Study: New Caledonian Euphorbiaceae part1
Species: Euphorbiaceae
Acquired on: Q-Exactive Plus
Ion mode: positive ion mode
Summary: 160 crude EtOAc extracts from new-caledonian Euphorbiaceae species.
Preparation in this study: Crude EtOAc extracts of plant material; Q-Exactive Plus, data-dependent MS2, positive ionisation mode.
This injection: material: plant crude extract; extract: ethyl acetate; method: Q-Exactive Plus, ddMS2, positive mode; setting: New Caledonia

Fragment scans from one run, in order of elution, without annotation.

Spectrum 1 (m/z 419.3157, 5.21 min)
peaks <- data.frame(mass_to_charge = c(111.0444, 191.1797, 95.0860, 109.1016, 133.1013, 121.1015, 135.1170, 189.1639, 119.0858, 107.0858, 147.1170, 383.2943, 159.1167, 123.1170, 161.1325, 187.1487, 93.0704, 163.1480),
  intensity = c(1000, 721, 470, 422, 371, 366, 341, 293, 281, 273, 226, 203, 197, 180, 178, 173, 157, 151))

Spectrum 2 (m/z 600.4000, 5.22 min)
peaks <- data.frame(mass_to_charge = c(539.3714, 540.3744, 521.3605, 522.3632, 64.0070, 541.3788, 479.3505),
  intensity = c(1000, 617, 445, 255, 162, 76, 44))

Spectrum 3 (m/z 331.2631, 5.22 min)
peaks <- data.frame(mass_to_charge = c(135.1167, 121.1013, 151.1118, 107.0857, 123.0805, 95.0859, 165.1272, 191.1430, 199.1483, 64.0035, 109.1013, 149.1324, 93.0703, 295.2417, 173.1322, 147.1168, 81.0704, 201.1636),
  intensity = c(1000, 812, 703, 609, 458, 428, 416, 384, 377, 336, 331, 292, 270, 266, 250, 247, 229, 227))

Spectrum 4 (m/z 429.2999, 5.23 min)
peaks <- data.frame(mass_to_charge = c(429.3000, 291.1952, 121.0649, 149.0962, 109.1014, 95.0859, 121.1013, 259.1686, 135.1167, 107.0857, 163.1481, 133.1014, 159.1168, 119.0856, 63.8895, 173.1325, 149.1323, 81.0704),
  intensity = c(1000, 233, 224, 218, 159, 151, 149, 140, 130, 115, 102, 89, 85, 85, 84, 84, 83, 81))

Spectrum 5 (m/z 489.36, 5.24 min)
peaks <- data.frame(mass_to_charge = c(109.1015, 95.0859, 121.1013, 107.0857, 135.1168, 64.0108, 147.1167, 119.0856, 133.1012, 123.1170, 145.1012, 161.1325, 81.0705, 189.1645, 187.1479, 93.0702, 137.0962, 159.1163),
  intensity = c(1000, 959, 827, 779, 642, 641, 615, 569, 480, 476, 425, 389, 386, 374, 373, 372, 329, 313))

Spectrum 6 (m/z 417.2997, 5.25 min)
peaks <- data.frame(mass_to_charge = c(191.1793, 135.1168, 95.0859, 121.1012, 109.1013, 107.0858, 119.0855, 133.1010, 93.0702, 123.1170, 161.1324, 81.0704, 177.0908, 163.1480, 63.9348, 147.1168, 203.1790, 189.1636),
  intensity = c(1000, 617, 608, 581, 465, 357, 318, 290, 230, 222, 219, 216, 213, 208, 208, 208, 207, 200))

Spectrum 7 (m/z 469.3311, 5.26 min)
peaks <- data.frame(mass_to_charge = c(95.0858, 121.1013, 109.1013, 219.1377, 187.1479, 173.1325, 107.0857, 135.1167, 133.1011, 233.1534, 119.0856, 159.1167, 127.1116, 161.1322, 203.1065, 123.1168, 81.0703, 163.1480),
  intensity = c(1000, 985, 899, 830, 778, 742, 681, 666, 589, 574, 562, 511, 507, 471, 465, 464, 456, 433))

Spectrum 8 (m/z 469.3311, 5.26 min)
peaks <- data.frame(mass_to_charge = c(219.1381, 173.1326, 95.0860, 121.1014, 187.1483, 109.1015, 233.1535, 163.1481, 135.1169, 107.0859, 191.1793, 119.0858, 161.1328, 203.1793, 149.1325, 133.1013, 159.1170, 189.1643),
  intensity = c(1000, 884, 865, 855, 784, 763, 728, 567, 560, 514, 501, 456, 455, 445, 422, 414, 404, 374))

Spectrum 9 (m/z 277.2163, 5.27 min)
peaks <- data.frame(mass_to_charge = c(93.0703, 121.1014, 135.1169, 107.0858, 79.0548, 81.0704, 95.0859, 67.0549, 149.1324, 69.0705, 133.1013, 109.1015, 119.0858, 277.2166, 55.0550, 105.0701, 147.1168, 83.0861),
  intensity = c(1000, 701, 673, 643, 561, 386, 324, 259, 239, 174, 154, 150, 145, 139, 132, 115, 105, 102))

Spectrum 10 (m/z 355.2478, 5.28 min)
peaks <- data.frame(mass_to_charge = c(81.0704, 121.1013, 95.0859, 139.1116, 67.0549, 137.0961, 109.1015, 93.0703, 64.0201, 135.1169, 69.0705, 119.0858, 107.0859, 123.1171, 277.2175, 157.1225, 123.0806, 133.1013),
  intensity = c(1000, 733, 681, 679, 663, 626, 555, 442, 435, 400, 395, 352, 351, 345, 312, 244, 244, 224))

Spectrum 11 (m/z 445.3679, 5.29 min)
peaks <- data.frame(mass_to_charge = c(129.0911, 155.1066, 137.0962, 95.0859, 109.1015, 111.0808, 83.0861, 93.0703, 189.1639, 135.1169, 121.1014, 133.1013, 191.1795, 119.0858, 107.0858, 161.1326, 81.0704, 147.1170),
  intensity = c(1000, 783, 502, 496, 451, 440, 382, 355, 330, 328, 318, 296, 286, 277, 254, 209, 199, 187))

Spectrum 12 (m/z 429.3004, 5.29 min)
peaks <- data.frame(mass_to_charge = c(95.0860, 109.1015, 121.1015, 111.0807, 135.1169, 63.9413, 411.2874, 119.0859, 133.1012, 147.1170, 159.1170, 107.0861, 217.1590, 161.1319, 215.1434, 81.0705, 393.2784, 189.1642),
  intensity = c(1000, 758, 660, 591, 543, 514, 499, 479, 468, 423, 416, 388, 381, 314, 311, 310, 304, 298))

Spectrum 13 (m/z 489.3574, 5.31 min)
peaks <- data.frame(mass_to_charge = c(121.1013, 95.0859, 109.1014, 135.1168, 191.1793, 107.0858, 119.0856, 133.1012, 147.1167, 161.1323, 123.1167, 81.0704, 149.1324, 189.1637, 173.1317, 175.1481, 159.1165, 145.1010),
  intensity = c(1000, 987, 865, 756, 721, 686, 600, 599, 589, 545, 487, 439, 433, 398, 382, 380, 375, 363))

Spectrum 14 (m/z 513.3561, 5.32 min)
peaks <- data.frame(mass_to_charge = c(513.3559, 481.3295, 109.1015, 482.3322, 121.1018, 95.0862, 495.3464, 107.0859, 135.0802, 135.1169, 119.0860, 133.1015, 147.1171, 187.1485, 159.1171, 189.1636, 145.1017, 199.1489),
  intensity = c(1000, 177, 38, 31, 30, 27, 27, 26, 26, 17, 16, 16, 15, 14, 13, 13, 12, 11))

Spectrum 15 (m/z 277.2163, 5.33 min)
peaks <- data.frame(mass_to_charge = c(93.0703, 135.1169, 121.1014, 107.0859, 79.0548, 81.0704, 67.0549, 149.1326, 95.0859, 133.1013, 69.0705, 109.1014, 55.0550, 105.0703, 119.0859, 83.0861, 147.1168, 91.0547),
  intensity = c(1000, 642, 637, 611, 550, 366, 306, 257, 257, 171, 169, 162, 149, 131, 129, 129, 120, 110))

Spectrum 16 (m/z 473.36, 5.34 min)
peaks <- data.frame(mass_to_charge = c(473.3629, 95.0859, 109.1014, 259.1691, 121.0649, 455.3536, 121.1013, 335.2580, 107.0859, 149.0961, 161.1326, 135.1169, 127.1118, 63.9710, 69.0704, 123.1168, 147.1168, 327.2317),
  intensity = c(1000, 379, 328, 289, 273, 256, 225, 192, 185, 185, 181, 177, 172, 163, 151, 150, 148, 123))

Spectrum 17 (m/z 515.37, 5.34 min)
peaks <- data.frame(mass_to_charge = c(515.3727, 369.2790, 109.1015, 95.0858, 121.1013, 135.1171, 107.0856, 133.1012, 119.0861, 173.1331, 161.1332, 147.1173, 187.1488, 123.1174, 145.1021, 159.1177, 81.0706, 497.3609),
  intensity = c(1000, 44, 36, 31, 29, 25, 24, 22, 18, 18, 17, 17, 17, 17, 17, 16, 16, 13))

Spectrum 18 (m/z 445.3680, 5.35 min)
peaks <- data.frame(mass_to_charge = c(129.0912, 155.1067, 111.0807, 137.0962, 95.0860, 83.0860, 109.1015, 93.0703, 189.1638, 121.1014, 135.1168, 191.1796, 133.1014, 63.9202, 119.0857, 161.1328, 107.0859, 127.0756),
  intensity = c(1000, 687, 462, 456, 429, 373, 362, 351, 307, 280, 259, 259, 258, 216, 191, 178, 176, 176))

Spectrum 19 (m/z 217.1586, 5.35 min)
peaks <- data.frame(mass_to_charge = c(161.0961, 175.1118, 217.1587, 162.0994, 95.0860, 133.1012, 176.1152),
  intensity = c(1000, 398, 179, 84, 64, 44, 39))

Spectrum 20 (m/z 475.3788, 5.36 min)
peaks <- data.frame(mass_to_charge = c(123.1171, 95.0860, 217.1589, 109.1015, 135.1170, 121.1014, 133.1014, 149.1326, 107.0858, 147.1170, 135.0806, 149.0963, 189.1638, 119.0858, 203.1799, 111.0810, 161.1323, 199.1486),
  intensity = c(1000, 819, 718, 662, 519, 472, 363, 353, 336, 335, 317, 311, 298, 286, 282, 243, 234, 219))

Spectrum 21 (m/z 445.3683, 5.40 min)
peaks <- data.frame(mass_to_charge = c(129.0912, 155.1066, 95.0860, 109.1015, 137.0961, 111.0808, 83.0861, 93.0704, 133.1013, 135.1170, 121.1014, 189.1639, 107.0859, 119.0858, 191.1795, 147.1170, 359.2222, 201.1639),
  intensity = c(1000, 832, 786, 579, 579, 516, 457, 402, 399, 395, 355, 355, 316, 301, 283, 282, 250, 233))

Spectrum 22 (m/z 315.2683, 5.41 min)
peaks <- data.frame(mass_to_charge = c(175.1481, 297.2575, 109.1014, 95.0859, 161.1325, 315.2682, 121.1013, 187.1479, 81.0704, 149.1325, 201.1638, 135.1169, 147.1168, 107.0858, 189.1636, 123.1170, 173.1325, 137.1326),
  intensity = c(1000, 712, 682, 506, 424, 420, 418, 350, 332, 323, 302, 274, 266, 255, 255, 243, 237, 227))

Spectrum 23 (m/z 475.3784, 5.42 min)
peaks <- data.frame(mass_to_charge = c(123.1169, 95.0858, 109.1014, 217.1586, 121.1013, 135.1167, 147.1168, 133.1010, 107.0857, 149.1325, 135.0804, 189.1637, 119.0856, 203.1793, 81.0704, 149.0964, 161.1322, 127.1117),
  intensity = c(1000, 871, 708, 616, 501, 481, 373, 370, 354, 336, 328, 320, 283, 274, 272, 269, 262, 256))

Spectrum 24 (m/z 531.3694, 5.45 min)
peaks <- data.frame(mass_to_charge = c(109.1017, 95.0863, 435.3260, 127.1121, 531.3708, 121.1018, 453.3379, 203.1431, 471.3458, 69.0706, 189.1643, 249.1483, 135.1168, 107.0861, 187.1484, 119.0860, 215.1432, 175.1483),
  intensity = c(1000, 812, 748, 696, 659, 613, 612, 528, 490, 488, 481, 472, 456, 449, 446, 438, 361, 356))

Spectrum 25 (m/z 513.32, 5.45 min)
peaks <- data.frame(mass_to_charge = c(467.3167, 173.1328, 203.1434, 121.1016, 69.0706, 453.3020, 187.1484, 233.1538, 127.1120, 435.3285, 205.1594, 407.2938, 109.1016, 95.0859, 249.1468, 161.1329, 175.1483, 135.1172),
  intensity = c(1000, 618, 396, 379, 367, 340, 328, 326, 321, 295, 272, 268, 267, 257, 255, 225, 220, 216))

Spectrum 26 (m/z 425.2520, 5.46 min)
peaks <- data.frame(mass_to_charge = c(425.2525, 95.0860, 121.1016, 109.1017, 135.1173, 107.0859, 133.1016, 149.1330, 147.1173, 123.1172, 187.1483, 159.1171, 69.0706, 119.0856, 93.0705, 161.1330, 191.1795, 81.0706),
  intensity = c(1000, 676, 594, 592, 460, 450, 412, 384, 338, 334, 300, 296, 292, 290, 258, 248, 247, 237))

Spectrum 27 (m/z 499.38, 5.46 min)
peaks <- data.frame(mass_to_charge = c(109.1016, 173.1327, 187.1483, 147.1170, 95.0861, 121.1016, 135.1169, 107.0860, 133.1014, 161.1326, 119.0859, 159.1171, 199.1484, 185.1326, 201.1639, 175.1483, 81.0705, 205.1588),
  intensity = c(1000, 460, 446, 376, 354, 351, 337, 336, 326, 324, 313, 266, 260, 248, 237, 237, 234, 232))

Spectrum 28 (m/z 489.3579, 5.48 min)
peaks <- data.frame(mass_to_charge = c(107.0859, 109.1015, 121.1014, 165.1276, 95.0859, 133.1013, 127.1117, 119.0858, 147.1169, 123.1173, 81.0705, 135.1167, 199.1484, 93.0704, 125.0965, 71.0498, 123.0807, 189.1639),
  intensity = c(1000, 995, 988, 931, 866, 562, 553, 532, 511, 500, 498, 489, 471, 461, 439, 422, 399, 384))

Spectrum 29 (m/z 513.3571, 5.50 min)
peaks <- data.frame(mass_to_charge = c(513.3568, 467.3165, 121.1015, 109.1018, 435.3268, 127.1119, 69.0704, 173.1328, 203.1438, 249.1461, 495.3447, 161.1325, 95.0859, 189.1640, 119.0861, 187.1482, 81.0704, 453.3476),
  intensity = c(1000, 100, 99, 89, 86, 83, 83, 82, 75, 64, 60, 59, 58, 56, 55, 54, 53, 53))

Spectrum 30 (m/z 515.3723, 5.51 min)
peaks <- data.frame(mass_to_charge = c(515.3765, 497.3615, 109.1014, 95.0859, 121.1015, 107.0860, 498.3653, 119.0859, 81.0706, 145.1015, 135.1168, 187.1486, 159.1171, 133.1014, 161.1328, 123.1173, 189.1646, 69.0706),
  intensity = c(1000, 648, 278, 208, 176, 170, 148, 139, 137, 131, 130, 122, 118, 106, 98, 98, 95, 95))

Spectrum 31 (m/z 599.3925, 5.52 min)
peaks <- data.frame(mass_to_charge = c(539.3709, 521.3608, 540.3752, 63.9477, 522.3619, 479.3480),
  intensity = c(1000, 488, 201, 173, 97, 66))

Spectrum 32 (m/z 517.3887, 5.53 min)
peaks <- data.frame(mass_to_charge = c(109.1014, 95.0859, 121.1013, 135.1168, 107.0859, 161.1324, 173.1324, 187.1479, 81.0704, 119.0857, 133.1010, 123.1168, 147.1168, 189.1637, 63.9830, 199.1481, 175.1480, 149.1325),
  intensity = c(1000, 301, 300, 275, 242, 234, 222, 213, 206, 205, 201, 193, 193, 184, 178, 164, 157, 153))

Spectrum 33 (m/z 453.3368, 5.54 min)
peaks <- data.frame(mass_to_charge = c(109.1015, 121.1015, 95.0860, 301.1804, 133.1012, 107.0859, 453.3394, 147.1170, 81.0705, 159.1169, 119.0860, 215.1431, 69.0705, 135.1169, 145.1010, 187.1483, 173.1324, 127.1118),
  intensity = c(1000, 843, 724, 701, 660, 604, 569, 535, 499, 499, 486, 482, 476, 446, 425, 410, 383, 373))

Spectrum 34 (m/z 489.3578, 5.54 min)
peaks <- data.frame(mass_to_charge = c(109.1015, 121.1014, 95.0859, 403.2838, 135.1169, 127.1120, 133.1011, 107.0858, 147.1169, 149.1325, 123.1170, 119.0858, 64.0254, 385.2728, 71.0498, 189.1639, 187.1481, 159.1169),
  intensity = c(1000, 791, 697, 671, 561, 540, 469, 466, 408, 368, 366, 360, 333, 333, 294, 290, 286, 276))

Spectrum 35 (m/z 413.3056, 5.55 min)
peaks <- data.frame(mass_to_charge = c(173.1325, 395.2945, 95.0859, 187.1482, 199.1482, 121.1014, 147.1167, 161.1325, 107.0859, 135.1168, 185.1324, 191.1429, 109.1015, 159.1169, 133.1013, 119.0857, 63.9099, 175.1481),
  intensity = c(1000, 982, 925, 803, 704, 689, 664, 647, 647, 584, 582, 570, 566, 551, 520, 516, 478, 453))

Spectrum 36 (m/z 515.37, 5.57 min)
peaks <- data.frame(mass_to_charge = c(515.3721, 109.1013, 121.1013, 95.0858, 135.1168, 187.1481, 107.0857, 119.0856, 133.1013, 159.1169, 161.1325, 189.1636, 147.1167, 497.3620, 81.0704, 145.1010, 173.1321, 127.1117),
  intensity = c(1000, 251, 201, 191, 167, 158, 158, 138, 130, 130, 129, 121, 109, 107, 105, 100, 97, 96))

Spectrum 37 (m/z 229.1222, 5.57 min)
peaks <- data.frame(mass_to_charge = c(229.1221, 211.1116, 159.0803, 173.0959, 183.1167, 173.0597, 196.0882, 187.1116, 201.1273, 83.0496, 212.1148, 168.0932, 159.1163, 155.0854, 193.1013, 64.0617, 160.0836, 174.0989),
  intensity = c(1000, 298, 198, 134, 108, 102, 61, 55, 50, 37, 30, 21, 21, 19, 17, 14, 12, 12))

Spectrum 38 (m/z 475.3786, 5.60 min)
peaks <- data.frame(mass_to_charge = c(95.0861, 109.1016, 121.1016, 123.1171, 107.0859, 135.1171, 147.1170, 133.1013, 189.1644, 119.0860, 161.1326, 217.1588, 81.0705, 159.1169, 149.0963, 149.1330, 173.1323, 175.1486),
  intensity = c(1000, 997, 827, 822, 618, 617, 572, 531, 515, 487, 414, 398, 366, 357, 351, 334, 277, 277))

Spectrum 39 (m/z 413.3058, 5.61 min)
peaks <- data.frame(mass_to_charge = c(147.1172, 107.0861, 121.1016, 133.1016, 95.0861, 161.1330, 159.1172, 135.1173, 119.0860, 413.3080, 109.1018, 205.1592, 187.1486, 189.1281, 177.1279, 145.1016, 135.0808, 173.1329),
  intensity = c(1000, 921, 722, 691, 646, 623, 615, 614, 583, 552, 516, 511, 502, 458, 457, 439, 418, 404))

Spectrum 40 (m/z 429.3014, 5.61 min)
peaks <- data.frame(mass_to_charge = c(383.2954, 411.2900, 393.2797, 95.0862, 63.9445, 135.1173, 187.1484, 121.1015, 109.1017, 253.1958, 107.0861, 161.1327, 159.1174, 125.0966, 384.3000, 133.1017, 189.1642, 173.1332),
  intensity = c(1000, 680, 399, 275, 260, 252, 203, 196, 192, 189, 187, 157, 156, 156, 156, 152, 150, 145))

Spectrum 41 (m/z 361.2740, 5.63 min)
peaks <- data.frame(mass_to_charge = c(109.1014, 95.0859, 127.1118, 203.1795, 121.1013, 107.0858, 135.1170, 187.1481, 189.1637, 133.1012, 81.0704, 83.0860, 161.1324, 147.1166, 123.1168, 93.0702, 149.1323, 177.1639),
  intensity = c(1000, 542, 485, 438, 313, 286, 261, 246, 244, 239, 208, 200, 199, 195, 190, 165, 145, 139))

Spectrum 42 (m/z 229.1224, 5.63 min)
peaks <- data.frame(mass_to_charge = c(229.1225, 211.1119, 159.0805, 173.0962, 183.1170, 173.0598, 196.0886, 187.1118, 201.1278, 63.9745, 83.0497, 212.1148, 63.9707, 168.0937, 159.1165, 160.0838, 155.0852, 174.1003),
  intensity = c(1000, 268, 189, 138, 106, 96, 58, 57, 56, 31, 31, 22, 17, 17, 16, 15, 14, 13))

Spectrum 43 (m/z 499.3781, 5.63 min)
peaks <- data.frame(mass_to_charge = c(499.3722, 109.1015, 121.1014, 95.0860, 63.9158, 147.1167, 107.0859, 123.1170, 133.1014, 135.1172, 119.0859, 81.0704, 161.1326, 173.1329, 159.1167, 189.1632, 149.1326, 247.1307),
  intensity = c(1000, 566, 445, 386, 347, 323, 307, 305, 293, 288, 248, 245, 238, 234, 232, 223, 206, 179))

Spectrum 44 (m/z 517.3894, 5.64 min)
peaks <- data.frame(mass_to_charge = c(457.3683, 109.1016, 95.0861, 121.1015, 123.1172, 107.0861, 147.1169, 135.1171, 329.2486, 161.1330, 133.1014, 149.0963, 119.0859, 189.1638, 217.1588, 81.0705, 69.0706, 149.1327),
  intensity = c(1000, 781, 689, 639, 435, 408, 374, 370, 366, 362, 360, 328, 327, 323, 314, 305, 302, 272))

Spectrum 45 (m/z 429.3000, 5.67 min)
peaks <- data.frame(mass_to_charge = c(215.1430, 165.0910, 233.1535, 95.0859, 121.1014, 173.1324, 411.2890, 175.1480, 201.1273, 135.1168, 81.0703, 183.1017, 119.0857, 149.1324, 147.0802, 147.1168, 133.1011, 429.2994),
  intensity = c(1000, 860, 816, 704, 557, 551, 511, 414, 400, 360, 352, 347, 341, 326, 316, 307, 292, 291))

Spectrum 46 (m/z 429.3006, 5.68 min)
peaks <- data.frame(mass_to_charge = c(215.1432, 165.0912, 95.0860, 233.1537, 121.1014, 173.1326, 183.1017, 175.1483, 81.0704, 119.0858, 235.1695, 135.1170, 133.1013, 147.1170, 411.2898, 201.1275, 149.1326, 147.0806),
  intensity = c(1000, 800, 777, 755, 634, 520, 434, 427, 412, 401, 388, 380, 368, 366, 331, 327, 325, 315))

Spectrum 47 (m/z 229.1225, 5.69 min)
peaks <- data.frame(mass_to_charge = c(229.1222, 211.1116, 159.0803, 173.0959, 183.1167, 173.0597, 187.1115, 201.1275, 196.0883, 64.0602, 83.0496, 159.1165, 212.1151, 155.0854, 168.0934, 193.1011, 173.1322, 160.0837),
  intensity = c(1000, 265, 189, 125, 101, 97, 59, 57, 53, 38, 31, 27, 25, 22, 19, 18, 16, 14))

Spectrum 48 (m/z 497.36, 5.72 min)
peaks <- data.frame(mass_to_charge = c(497.3629, 109.1013, 95.0857, 107.0856, 121.1010, 133.1012, 119.0855, 147.1165, 479.3484, 159.1164, 135.1166, 185.1326, 173.1321, 171.1171, 123.1168, 93.0701, 81.0702, 161.1323),
  intensity = c(1000, 44, 27, 26, 23, 22, 21, 21, 20, 18, 17, 17, 16, 15, 15, 10, 9, 9))

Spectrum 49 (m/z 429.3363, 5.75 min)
peaks <- data.frame(mass_to_charge = c(189.1635, 207.1741, 161.1322, 119.0856, 189.1273, 147.1167, 135.1167, 133.1011, 121.1013, 95.0858, 371.2942, 109.1013, 175.1478, 107.0857, 149.1322, 173.1323, 159.1166, 145.1011),
  intensity = c(1000, 814, 702, 631, 581, 537, 482, 425, 377, 362, 334, 290, 280, 275, 257, 252, 238, 237))

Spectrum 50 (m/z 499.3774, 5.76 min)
peaks <- data.frame(mass_to_charge = c(499.3821, 109.1014, 121.1013, 95.0860, 107.0858, 161.1326, 135.1168, 133.1012, 119.0856, 147.1166, 159.1167, 81.0704, 187.1483, 173.1324, 189.1637, 63.9525, 145.1014, 199.1484),
  intensity = c(1000, 344, 297, 289, 237, 231, 203, 196, 195, 186, 162, 161, 161, 142, 139, 139, 131, 130))

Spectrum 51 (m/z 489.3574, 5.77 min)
peaks <- data.frame(mass_to_charge = c(95.0859, 109.1015, 123.1171, 135.1168, 121.1012, 189.1637, 137.1327, 133.1011, 489.3600, 147.1167, 107.0860, 177.0547, 119.0857, 443.3523, 81.0704, 175.1479, 149.1329, 187.1475),
  intensity = c(1000, 739, 562, 522, 483, 463, 408, 403, 396, 345, 337, 313, 292, 276, 265, 260, 248, 246))

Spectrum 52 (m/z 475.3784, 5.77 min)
peaks <- data.frame(mass_to_charge = c(109.1014, 64.0152, 95.0857, 121.1011, 135.1167, 107.0857, 147.1166, 119.0855, 149.1322, 127.1117, 123.1168, 161.1327, 81.0703, 133.1012, 173.1323, 439.3581, 189.1632, 175.1481),
  intensity = c(1000, 840, 824, 662, 630, 627, 601, 477, 458, 447, 421, 421, 394, 392, 389, 370, 368, 365))

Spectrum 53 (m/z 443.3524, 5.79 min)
peaks <- data.frame(mass_to_charge = c(95.0860, 129.0911, 109.1015, 121.1013, 81.0704, 107.0859, 111.0807, 133.1013, 93.0703, 135.1169, 165.0911, 83.0860, 119.0858, 155.1067, 123.1169, 137.0961, 63.9202, 147.1170),
  intensity = c(1000, 918, 846, 610, 577, 534, 502, 500, 498, 485, 474, 465, 456, 450, 411, 387, 385, 378))

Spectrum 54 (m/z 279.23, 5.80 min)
peaks <- data.frame(mass_to_charge = c(81.0703, 95.0858, 67.0548, 167.0337, 109.1013, 123.1167, 177.0546, 55.0549, 163.0751, 69.0704, 123.0440, 107.0857, 63.9438, 121.1013, 93.0703, 149.0594, 135.1167, 83.0860),
  intensity = c(1000, 870, 802, 420, 312, 157, 139, 139, 134, 126, 123, 108, 103, 99, 98, 95, 83, 83))

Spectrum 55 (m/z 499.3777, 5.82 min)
peaks <- data.frame(mass_to_charge = c(499.3764, 109.1014, 95.0859, 121.1014, 187.1481, 133.1010, 135.1165, 107.0857, 173.1323, 201.1634, 161.1324, 119.0856, 147.1166, 199.1480, 159.1164, 63.9754, 81.0704, 175.1478),
  intensity = c(1000, 199, 99, 98, 97, 89, 86, 85, 85, 82, 80, 76, 71, 70, 69, 62, 62, 60))

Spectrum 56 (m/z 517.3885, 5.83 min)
peaks <- data.frame(mass_to_charge = c(123.1168, 95.0858, 109.1013, 217.1586, 121.1012, 135.1167, 107.0857, 149.1323, 147.1167, 133.1011, 81.0703, 119.0855, 149.0961, 199.1479, 161.1323, 135.0804, 203.1791, 189.1636),
  intensity = c(1000, 983, 932, 918, 549, 474, 466, 391, 378, 360, 358, 338, 328, 314, 314, 305, 289, 287))

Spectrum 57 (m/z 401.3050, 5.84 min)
peaks <- data.frame(mass_to_charge = c(401.3045, 111.0442, 85.0288, 135.1167, 95.0858, 191.1791, 109.1012, 121.1012, 107.0857, 133.1010, 123.1168, 147.1165, 81.0703, 203.1791, 149.1325, 93.0701, 163.1476, 161.1321),
  intensity = c(1000, 543, 237, 135, 123, 106, 90, 79, 69, 65, 50, 48, 41, 40, 39, 39, 37, 35))

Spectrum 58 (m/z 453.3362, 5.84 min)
peaks <- data.frame(mass_to_charge = c(147.1169, 133.1013, 121.1013, 173.1325, 239.1792, 95.0860, 107.0860, 159.1169, 187.1483, 135.1169, 213.1638, 199.1482, 109.1016, 299.2011, 119.0857, 207.1380, 161.1324, 241.1950),
  intensity = c(1000, 720, 638, 416, 394, 385, 356, 334, 330, 326, 297, 296, 272, 272, 242, 240, 237, 212))

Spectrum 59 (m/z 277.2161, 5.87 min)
peaks <- data.frame(mass_to_charge = c(93.0701, 107.0857, 135.1166, 81.0703, 121.1012, 79.0546, 95.0858, 67.0548, 149.1322, 277.2158, 71.0860, 105.0699, 69.0704, 55.0549, 133.1010, 147.1166, 119.0854, 63.9017),
  intensity = c(1000, 664, 612, 512, 501, 478, 411, 326, 259, 231, 214, 201, 197, 182, 176, 169, 159, 154))

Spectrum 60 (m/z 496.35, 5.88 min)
peaks <- data.frame(mass_to_charge = c(496.3481, 477.3343, 478.3384, 95.0860),
  intensity = c(1000, 35, 23, 9))

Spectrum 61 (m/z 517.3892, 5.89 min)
peaks <- data.frame(mass_to_charge = c(217.1589, 109.1015, 123.1171, 95.0860, 121.1014, 107.0859, 135.1168, 147.1169, 149.1326, 135.0806, 119.0859, 81.0705, 149.0962, 161.1324, 133.1014, 203.1798, 199.1483, 189.1639),
  intensity = c(1000, 946, 935, 910, 547, 468, 449, 424, 415, 373, 372, 369, 368, 360, 349, 299, 289, 276))

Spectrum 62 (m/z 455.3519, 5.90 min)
peaks <- data.frame(mass_to_charge = c(253.1950, 437.3415, 271.2054, 121.1014, 95.0859, 109.1014, 107.0859, 177.1637, 455.3534, 127.1118, 135.1168, 69.0705, 139.1118, 123.1171, 187.1479, 71.0498, 81.0703, 111.1170),
  intensity = c(1000, 361, 343, 307, 296, 271, 245, 186, 182, 166, 163, 159, 158, 143, 134, 133, 130, 125))

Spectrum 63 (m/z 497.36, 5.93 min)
peaks <- data.frame(mass_to_charge = c(497.3605, 109.1011, 121.1014, 133.1017, 147.1170, 95.0858, 69.0704, 81.0704, 107.0860, 159.1170, 217.1594, 135.1169, 145.1016, 71.0498, 187.1492, 119.0857, 127.1119, 157.1020),
  intensity = c(1000, 32, 29, 25, 21, 20, 19, 19, 18, 17, 10, 9, 8, 8, 8, 8, 8, 7))

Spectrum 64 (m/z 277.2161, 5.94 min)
peaks <- data.frame(mass_to_charge = c(93.0702, 81.0703, 67.0548, 81.0340, 69.0705, 107.0858, 79.0547, 95.0495, 277.2159, 95.0859, 105.0701, 151.1116, 109.1014, 133.1012, 91.0547, 121.1013, 165.1274, 147.1169),
  intensity = c(1000, 836, 755, 749, 699, 676, 655, 624, 506, 483, 424, 387, 359, 353, 321, 304, 292, 286))

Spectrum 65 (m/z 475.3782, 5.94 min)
peaks <- data.frame(mass_to_charge = c(235.1692, 189.1637, 147.1168, 236.1728, 133.1012, 119.0858, 95.0859, 457.3674, 109.1015, 121.1014, 105.0702, 161.1324, 107.0858),
  intensity = c(1000, 297, 111, 97, 96, 57, 53, 48, 42, 36, 36, 34, 33))

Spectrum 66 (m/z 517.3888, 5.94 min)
peaks <- data.frame(mass_to_charge = c(95.0860, 123.1170, 109.1014, 217.1587, 121.1013, 107.0859, 135.1168, 133.1012, 147.1169, 149.1323, 81.0704, 189.1640, 199.1481, 119.0858, 341.1370, 203.1433, 149.0961, 135.0804),
  intensity = c(1000, 956, 913, 909, 650, 553, 548, 441, 424, 410, 406, 381, 373, 348, 336, 310, 308, 306))

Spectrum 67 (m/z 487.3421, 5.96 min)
peaks <- data.frame(mass_to_charge = c(165.0910, 109.1014, 95.0859, 121.1014, 233.1172, 107.0858, 403.2846, 135.1168, 81.0704, 64.0073, 215.1061, 147.1168, 127.1119, 231.1381, 165.1273, 133.1010, 187.1118, 123.1171),
  intensity = c(1000, 367, 308, 299, 286, 245, 244, 222, 220, 208, 203, 194, 191, 187, 185, 180, 178, 170))

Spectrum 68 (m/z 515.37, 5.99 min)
peaks <- data.frame(mass_to_charge = c(109.1013, 95.0858, 515.3719, 121.1012, 147.1168, 133.1012, 119.0857, 107.0857, 135.1166, 159.1168, 189.1640, 217.1587, 111.0806, 145.1010, 123.1169, 81.0703, 199.1481, 127.1116),
  intensity = c(1000, 969, 839, 637, 489, 480, 460, 452, 435, 414, 392, 385, 379, 367, 345, 326, 301, 292))

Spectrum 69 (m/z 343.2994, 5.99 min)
peaks <- data.frame(mass_to_charge = c(95.0858, 109.1014, 81.0703, 123.1169, 137.1324, 135.1168, 121.1013, 107.0857, 149.1323, 133.1012, 163.1480, 147.1167, 161.1324, 189.1636, 325.2881, 93.0703, 119.0854, 69.0704),
  intensity = c(1000, 770, 678, 520, 462, 450, 439, 419, 346, 293, 287, 257, 249, 247, 242, 241, 241, 194))

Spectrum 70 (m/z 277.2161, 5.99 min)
peaks <- data.frame(mass_to_charge = c(93.0704, 81.0704, 67.0549, 107.0859, 69.0706, 79.0548, 81.0341, 95.0497, 95.0861, 277.2168, 109.1014, 119.0858, 151.1119, 121.1017, 135.1169, 133.1015, 63.9407, 91.0547),
  intensity = c(1000, 934, 847, 794, 684, 683, 660, 645, 555, 473, 447, 410, 399, 396, 393, 390, 371, 361))

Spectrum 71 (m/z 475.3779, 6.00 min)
peaks <- data.frame(mass_to_charge = c(235.1694, 189.1639, 95.0860, 121.1014, 133.1014, 147.1170, 109.1015, 107.0860, 135.1168, 63.9452, 119.0857, 161.1325, 123.1171, 81.0705, 236.1725, 149.1326, 203.1799, 191.1805),
  intensity = c(1000, 416, 249, 213, 208, 203, 197, 185, 174, 167, 156, 120, 120, 110, 93, 89, 85, 82))

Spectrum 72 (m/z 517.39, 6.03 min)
peaks <- data.frame(mass_to_charge = c(517.3899, 95.0858, 109.1014, 121.1012, 107.0858, 123.1168, 135.1169, 147.1167, 133.1011, 161.1324, 119.0856, 217.1589, 159.1166, 189.1638, 81.0703, 64.0194, 149.1323, 173.1325),
  intensity = c(1000, 764, 760, 648, 487, 436, 409, 399, 393, 389, 353, 310, 308, 301, 301, 287, 276, 267))

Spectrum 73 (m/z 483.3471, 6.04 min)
peaks <- data.frame(mass_to_charge = c(187.1480, 173.1324, 191.1793, 95.0859, 233.1534, 161.1324, 121.1013, 203.1794, 247.1691, 109.1014, 215.1791, 135.1168, 107.0858, 163.1479, 147.1166, 189.1635, 149.1324, 133.1010),
  intensity = c(1000, 748, 377, 359, 334, 298, 292, 239, 234, 221, 220, 195, 191, 187, 172, 159, 154, 144))

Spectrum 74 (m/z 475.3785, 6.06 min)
peaks <- data.frame(mass_to_charge = c(95.0857, 109.1013, 189.1636, 107.0857, 121.1012, 135.1165, 133.1011, 123.1167, 147.1165, 235.1688, 119.0856, 163.1478, 191.1788, 81.0704, 149.1323, 161.1323, 207.1740, 159.1165),
  intensity = c(1000, 887, 757, 694, 694, 643, 638, 620, 602, 555, 539, 485, 400, 397, 355, 325, 317, 315))
